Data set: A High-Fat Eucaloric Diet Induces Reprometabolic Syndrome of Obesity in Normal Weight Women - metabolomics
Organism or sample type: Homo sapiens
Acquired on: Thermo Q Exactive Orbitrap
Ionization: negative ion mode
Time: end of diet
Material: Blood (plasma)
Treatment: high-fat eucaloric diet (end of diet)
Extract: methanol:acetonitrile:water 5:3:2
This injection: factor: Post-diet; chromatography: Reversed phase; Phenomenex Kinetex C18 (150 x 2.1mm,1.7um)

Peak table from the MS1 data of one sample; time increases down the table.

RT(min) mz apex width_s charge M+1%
3.97 191.947 3.4e4 4 - -
3.97 199.883 3.3e4 8 - -
3.97 170.072 3.3e4 2 - -
3.98 174.078 7.8e4 4 - -
3.98 192.928 4.9e4 17 - -
3.99 143.035 7.1e4 23 - -
3.99 212.901 4.1e4 6 - -
3.99 261.073 3.0e4 6 - -
3.99 103.039 7.7e4 26 - -
3.99 146.922 6.4e4 17 - -
3.99 106.043 5.0e4 11 - -
4.00 131.035 3.9e5 15 - -
4.00 243.909 3.0e5 20 - -
4.00 160.938 2.9e5 19 - -
4.00 275.881 1.4e5 18 - -
4.00 162.934 1.2e5 19 - -
4.00 98.954 8.5e4 14 - -
4.00 132.029 8.4e4 11 - -
4.00 116.948 6.8e4 18 - -
4.00 149.936 6.7e4 10 - -
4.00 122.974 6.3e4 26 - -
4.00 117.066 5.3e4 21 - -
4.00 114.987 3.5e4 4 - -
4.00 246.887 3.2e4 6 - -
4.00 217.020 2.7e4 4 - -
4.00 135.894 2.7e5 14 - -
4.00 116.923 2.0e5 5 - -
4.00 161.913 1.6e5 12 - -
4.00 199.919 6.5e4 22 - -
4.00 129.045 4.9e4 21 - -
4.00 147.920 4.1e4 16 - -
4.00 213.898 4.0e4 10 - -
4.00 182.961 3.9e4 9 - -
4.00 182.950 3.3e4 8 - -
4.00 197.885 2.8e4 4 - -
4.00 103.029 2.5e4 4 - -
4.01 316.890 5.9e4 10 - -
4.02 90.026 5.9e4 7 - -
4.02 157.005 3.2e4 11 - -
4.02 188.949 3.1e4 5 - -
4.03 178.073 3.1e4 4 - -
4.03 201.957 3.1e4 3 - -
4.03 276.879 5.9e4 15 - -
4.03 176.894 3.8e4 10 - -
4.03 137.966 2.3e4 2 - -
4.04 83.032 4.3e4 25 - -
4.05 116.936 2.6e4 2 - -
4.05 112.998 2.5e4 1 - -
4.05 176.983 2.4e4 2 - -
4.05 217.854 3.5e5 10 - -
4.05 200.858 1.5e5 9 - -
4.06 316.779 1.3e5 7 - -
4.06 116.940 3.2e4 3 - -
4.06 288.899 7.8e4 12 - -
4.06 204.089 6.8e4 11 - -
4.06 134.896 5.2e4 7 - -
4.06 243.100 3.9e4 11 - -
4.06 203.067 3.8e4 11 - -
4.06 341.796 3.7e4 8 - -
4.06 203.990 3.1e4 13 - -
4.06 239.105 2.7e4 5 - -
4.07 196.885 2.0e5 15 - -
4.07 90.008 1.2e5 12 - -
4.07 292.837 1.1e5 8 - -
4.07 94.040 9.8e4 15 - -
4.07 190.073 9.3e4 16 - -
4.07 137.891 8.4e4 12 - -
4.07 132.019 6.9e4 16 - -
4.07 125.071 6.5e4 16 - -
4.07 176.057 5.5e4 20 - -
4.07 200.057 4.7e4 13 - -
4.07 115.006 4.3e4 24 - -
4.07 127.039 4.1e4 24 - -
4.07 293.892 4.0e4 15 - -
4.07 116.914 3.4e4 2 - -
4.07 311.014 3.1e4 5 - -
4.07 154.974 3.0e4 6 - -
4.07 196.977 2.9e4 3 - -
4.07 200.880 2.8e4 4 - -
4.07 214.859 1.7e5 10 - -
4.07 116.924 1.4e5 12 - -
4.07 78.958 1.2e5 15 - -
4.07 132.899 1.2e5 14 - -
4.07 218.853 1.0e5 12 - -
4.07 274.884 8.5e4 13 - -
4.07 270.943 7.4e4 21 - -
4.07 96.975 4.9e4 17 - -
4.07 242.911 4.0e4 15 - -
4.07 199.850 4.0e4 9 - -
4.07 204.928 4.0e4 6 - -
4.07 317.779 3.7e4 7 - -
4.07 215.914 3.6e4 14 - -
4.07 272.939 3.4e4 19 - -
4.07 212.917 3.0e4 14 - -
4.07 201.904 2.6e4 2 - -
4.08 201.858 3.9e4 8 - -
4.09 290.895 5.2e4 23 - -
4.09 174.066 1.1e5 12 - -
4.09 207.088 5.5e4 22 - -
4.10 162.066 2.8e5 17 1 12
4.10 174.946 2.8e5 17 - -
4.10 340.796 1.6e5 11 - -
4.10 338.795 1.3e5 10 - -
4.10 202.073 1.2e5 16 - -
4.10 196.894 9.7e4 9 - -
4.10 147.055 7.2e4 9 - -
4.10 159.030 5.8e4 10 - -
4.10 108.044 5.5e4 20 - -
4.10 219.088 5.3e4 23 - -
4.10 153.066 5.3e4 20 - -
4.10 135.038 5.1e4 18 - -
4.10 185.046 4.6e4 16 - -
4.10 123.038 4.2e4 20 - -
4.10 149.071 4.2e4 13 - -
4.10 195.088 4.1e4 6 - -
4.10 77.013 4.0e4 9 - -
4.10 220.084 3.8e4 14 - -
4.10 178.073 3.7e4 10 - -
4.10 246.100 3.6e4 6 - -
4.10 122.043 3.5e4 14 - -
4.10 145.040 3.5e4 11 - -
4.10 108.038 3.4e4 4 - -
4.10 143.915 3.4e4 3 - -
4.10 96.027 3.1e4 3 - -
4.10 247.886 2.9e4 6 - -
4.10 160.070 2.8e4 4 - -
4.10 261.073 2.5e4 2 - -
4.10 175.062 2.9e5 16 - -
4.10 76.969 2.6e5 46 - -
4.10 149.046 2.1e5 20 - -
4.10 146.035 1.8e5 16 - -
4.10 161.046 1.7e5 15 - -
4.10 154.061 1.6e5 23 - -
4.10 193.073 1.3e5 16 - -
4.10 173.046 1.2e5 17 - -
4.10 151.050 1.2e5 20 - -
4.10 112.039 1.1e5 26 - -
4.10 214.073 9.5e4 14 - -
4.10 334.798 9.5e4 11 - -
4.10 135.030 9.3e4 16 - -
4.10 256.927 8.6e4 12 - -
4.10 203.093 8.2e4 11 - -
4.10 117.020 7.6e4 11 - -
4.10 176.046 7.4e4 15 - -
4.10 66.008 7.4e4 15 - -
4.10 342.799 7.1e4 11 - -
4.10 158.035 6.7e4 15 - -
4.10 162.967 6.6e4 12 - -
4.10 147.030 5.6e4 16 - -
4.10 181.072 5.3e4 17 - -
4.10 169.908 4.3e4 8 - -
4.10 258.923 4.2e4 23 - -
4.10 215.093 4.1e4 8 - -
4.10 246.887 3.8e4 24 - -
4.10 218.104 3.7e4 5 - -
4.10 199.073 3.6e4 6 - -
4.10 307.908 3.5e4 14 - -
4.10 206.068 3.4e4 13 - -
4.10 92.013 3.1e4 4 - -
4.10 192.088 2.9e4 3 - -
4.11 133.040 2.0e5 15 - -
4.11 160.051 2.0e5 19 - -
4.11 88.987 2.0e5 14 - -
4.11 187.062 1.6e5 13 - -
4.11 179.057 1.2e5 17 - -
4.11 201.078 1.2e5 11 - -
4.11 191.057 1.1e5 14 - -
4.11 205.073 1.1e5 18 - -
4.11 339.797 8.6e4 9 - -
4.11 192.077 8.6e4 18 - -
4.11 168.077 7.7e4 20 - -
4.11 203.057 6.7e4 16 - -
4.11 190.062 6.5e4 16 - -
4.11 196.905 6.1e4 14 - -
4.11 139.061 6.1e4 16 - -
4.11 232.084 5.0e4 14 - -
4.11 165.066 4.6e4 13 - -
4.11 151.070 4.6e4 19 - -
4.11 218.068 4.5e4 15 - -
4.11 186.067 4.0e4 9 - -
4.11 240.089 3.8e4 2 - -
4.11 178.950 3.5e4 19 - -
4.11 202.903 3.4e4 16 - -
4.11 241.084 3.4e4 9 - -
4.11 229.084 3.4e4 6 - -
4.11 189.041 3.1e4 13 - -
4.11 231.089 3.0e4 9 - -
4.11 99.007 2.8e4 6 - -
4.11 230.068 2.4e4 4 - -
4.12 285.990 1.1e5 9 - -
4.12 212.937 3.8e4 20 - -
4.12 262.819 2.8e4 4 - -
4.12 337.797 1.1e5 11 - -
4.12 210.921 7.9e4 14 - -
4.12 213.078 4.1e4 10 - -
4.12 188.082 3.4e4 5 - -
4.13 234.872 1.8e5 29 - -
4.13 96.976 1.2e5 11 - -
4.13 236.870 1.1e5 30 - -
4.13 217.073 4.9e4 18 - -
4.13 238.870 2.0e5 39 - -
4.13 336.796 7.0e4 9 - -
4.13 204.904 4.7e4 17 - -
4.15 208.072 3.8e4 14 - -
4.15 140.045 2.9e5 20 - -
4.15 178.061 1.7e5 20 - -
4.15 84.019 1.0e5 15 - -
4.15 172.051 7.0e4 12 - -
4.15 167.057 5.7e4 14 - -
4.15 196.072 4.2e4 14 - -
4.15 96.044 4.1e4 16 - -
4.15 221.068 2.9e4 13 - -
4.15 164.057 2.5e4 4 - -
4.16 127.050 2.1e5 25 - -
4.16 139.050 2.0e5 17 - -
4.16 93.008 2.0e5 20 - -
4.16 119.024 2.0e5 20 - -
4.16 166.061 2.0e5 18 - -
4.16 164.046 1.9e5 15 - -
4.16 94.028 1.3e5 18 - -
4.16 137.046 1.2e5 15 - -
4.16 169.061 1.1e5 19 - -
4.16 151.061 1.0e5 12 - -
4.16 120.019 9.9e4 19 - -
4.16 112.050 9.8e4 16 - -
4.16 94.003 5.5e4 19 - -
4.16 124.039 5.3e4 18 - -
4.16 84.021 4.4e4 22 - -
4.16 133.922 3.1e4 21 - -
4.16 183.077 3.0e4 11 - -
4.16 99.055 2.6e4 3 - -
4.16 165.041 4.9e4 24 - -
4.16 113.071 3.6e4 21 - -
4.16 170.978 3.6e4 13 - -
4.16 168.910 3.1e4 7 - -
4.16 146.046 3.0e4 5 - -
4.16 198.918 3.0e4 11 - -
4.16 214.933 2.6e4 8 - -
4.17 180.965 1.6e5 11 - -
4.17 159.014 1.2e5 9 - -
4.17 152.970 6.9e4 13 - -
4.17 272.959 3.6e4 11 - -
4.17 230.948 3.3e4 11 - -
4.17 199.073 2.2e4 3 - -
4.18 158.978 3.7e5 24 - -
4.18 240.871 3.2e5 34 - -
4.18 152.046 2.1e5 21 - -
4.18 98.035 1.8e5 20 - -
4.18 224.974 1.7e5 10 - -
4.18 194.981 1.6e5 10 - -
4.18 144.998 1.4e5 12 - -
4.18 223.977 1.3e5 22 - -
4.18 242.873 1.2e5 34 - -
4.18 135.019 1.2e5 23 - -
4.18 210.958 1.2e5 14 - -
4.18 130.982 1.0e5 10 - -
4.18 209.961 1.0e5 13 - -
4.18 237.992 7.4e4 8 - -
4.18 117.003 6.3e4 12 - -
4.18 85.039 5.9e4 16 - -
4.18 177.041 5.0e4 13 - -
4.18 258.943 4.7e4 7 - -
4.18 142.061 3.8e4 21 - -
4.18 129.003 3.6e4 7 - -
4.18 196.977 3.5e4 9 - -
4.18 164.934 3.4e4 7 - -
4.18 123.030 3.4e4 15 - -
4.18 92.013 3.3e4 7 - -
4.18 201.904 3.3e4 6 - -
4.18 114.987 3.2e4 8 - -
4.18 255.949 3.2e4 10 - -
4.18 96.027 2.9e4 8 - -
4.18 184.903 2.8e4 12 - -
4.18 226.073 2.8e4 4 - -
4.18 262.881 2.8e4 3 - -
4.18 116.962 2.5e4 3 - -
4.18 179.093 2.5e4 3 - -
4.18 244.084 3.0e4 8 - -
4.20 240.933 2.5e5 23 - -
4.20 134.959 1.1e5 12 - -
4.20 162.030 4.8e4 24 - -
4.20 182.961 4.7e4 11 - -
4.20 167.045 4.3e4 22 - -
4.20 230.909 3.4e4 9 - -
4.21 164.895 3.7e5 29 - -
4.21 158.892 3.0e5 29 - -
4.21 237.871 2.0e5 34 - -
4.21 254.949 1.7e5 23 - -
4.21 238.990 7.5e4 24 - -
4.21 149.035 7.1e4 18 - -
4.21 242.930 5.5e4 23 - -
4.21 159.978 4.6e4 8 - -
4.21 241.933 4.3e4 19 - -
4.21 181.966 2.7e4 8 - -
4.21 300.900 2.4e4 9 - -
4.21 203.029 2.2e4 2 - -
4.21 230.068 2.4e4 6 - -
4.22 153.041 2.6e4 15 - -
4.22 235.084 2.6e4 4 - -
4.24 136.039 2.1e4 13 - -
4.24 110.071 1.8e4 4 - -
4.25 161.893 3.2e5 29 - -
4.25 239.871 1.1e5 34 - -
4.25 132.981 7.3e4 17 - -
4.25 194.057 5.0e4 23 - -
4.25 184.072 2.8e4 11 - -
4.25 207.052 2.3e4 5 - -
4.25 253.988 2.3e4 14 - -
4.25 168.910 2.1e4 2 - -
4.25 173.056 2.0e4 7 - -
4.25 247.886 2.0e4 3 - -
4.26 238.954 1.0e5 17 - -
4.26 118.965 9.1e4 20 - -
4.26 198.905 2.2e4 4 - -
4.26 233.867 1.8e4 5 - -
4.27 160.976 2.9e5 16 - -
4.27 146.960 2.3e5 20 - -
4.27 174.991 2.0e5 29 - -
4.27 224.938 1.3e5 17 - -
4.27 96.976 1.1e5 6 - -
4.27 178.932 6.4e4 8 - -
4.27 90.970 4.0e4 20 - -
4.27 201.904 3.6e4 6 - -
4.27 258.944 3.3e4 5 - -
4.27 214.896 2.9e4 11 - -
4.27 270.926 2.7e4 18 - -
4.27 134.896 2.6e4 6 - -
4.27 262.819 2.5e4 14 - -
4.27 66.016 2.4e4 5 - -
4.27 192.964 2.3e4 15 - -
4.27 142.974 2.3e4 3 - -
4.27 220.996 2.3e4 3 - -
4.27 198.932 2.0e4 3 - -
4.27 262.881 2.0e4 6 - -
4.27 274.957 1.9e4 2 - -
4.27 138.018 1.8e4 5 - -
4.27 252.970 3.8e4 15 - -
4.29 258.906 2.1e4 7 - -
4.29 185.056 1.6e4 11 - -
4.30 100.998 1.3e5 3 - -
4.32 150.937 5.8e4 20 - -
4.32 218.006 4.5e4 11 - -
4.32 168.948 4.2e4 30 - -
4.32 172.885 3.7e4 14 - -
4.32 200.880 3.6e4 12 - -
4.32 260.902 3.5e4 16 - -
4.32 192.948 2.6e4 8 - -
4.32 117.931 2.6e4 12 - -
4.32 195.052 2.4e4 14 - -
4.32 242.911 2.3e4 12 - -
4.32 165.030 2.2e4 12 - -
4.32 256.866 1.9e4 27 - -
4.32 145.097 1.9e4 6 - -
4.32 176.082 1.7e4 2 - -
4.32 192.041 1.7e4 2 - -
4.32 256.910 3.5e4 20 - -
4.32 189.974 3.4e4 15 - -
4.32 125.928 2.6e4 8 - -
4.32 116.962 2.6e4 7 - -
4.32 206.068 1.8e4 5 - -
4.32 168.910 1.7e4 5 - -
4.32 198.905 1.6e4 10 - -
4.32 206.057 1.5e4 4 - -
4.33 116.924 9.3e4 5 - -
4.33 196.943 6.1e4 20 - -
4.34 145.086 1.6e4 8 - -
4.36 116.940 1.5e4 5 - -
4.37 183.934 1.7e4 5 - -
4.38 134.896 3.3e4 2 - -
4.38 99.990 2.1e4 5 - -
4.38 228.915 2.0e4 13 - -
4.38 190.928 1.8e4 9 - -
4.38 139.943 1.6e4 7 - -
4.38 289.897 1.6e4 18 - -
4.38 100.022 1.6e4 4 - -
4.38 247.886 1.6e4 3 - -
4.38 142.943 1.6e4 4 - -
4.38 111.007 1.4e4 9 - -
4.38 131.081 1.4e4 11 - -
4.39 172.997 1.7e4 4 - -
4.39 256.846 1.6e4 4 - -
4.39 233.867 1.6e4 3 - -
4.39 161.011 1.6e4 21 - -
4.39 155.056 1.4e4 6 - -
4.41 100.925 2.0e4 11 - -
4.42 83.026 2.1e4 3 - -
4.43 137.023 1.5e4 12 - -
4.46 307.908 1.4e4 10 - -
4.55 272.861 1.6e4 20 - -
4.56 118.926 2.0e5 4 - -
4.57 83.026 2.0e4 4 - -
4.57 115.002 1.9e4 33 - -
4.57 96.044 1.4e4 13 - -
4.57 146.045 1.4e4 5 - -
4.58 253.866 1.6e4 6 - -
4.58 142.013 1.4e4 4 - -
4.65 118.926 2.0e5 7 - -
4.67 150.946 1.4e4 16 - -
4.72 118.926 2.0e5 4 - -
4.79 118.926 1.9e5 3 - -
4.85 83.022 3.0e4 8 - -
4.94 118.926 2.1e5 5 - -
4.98 100.998 1.2e5 3 - -
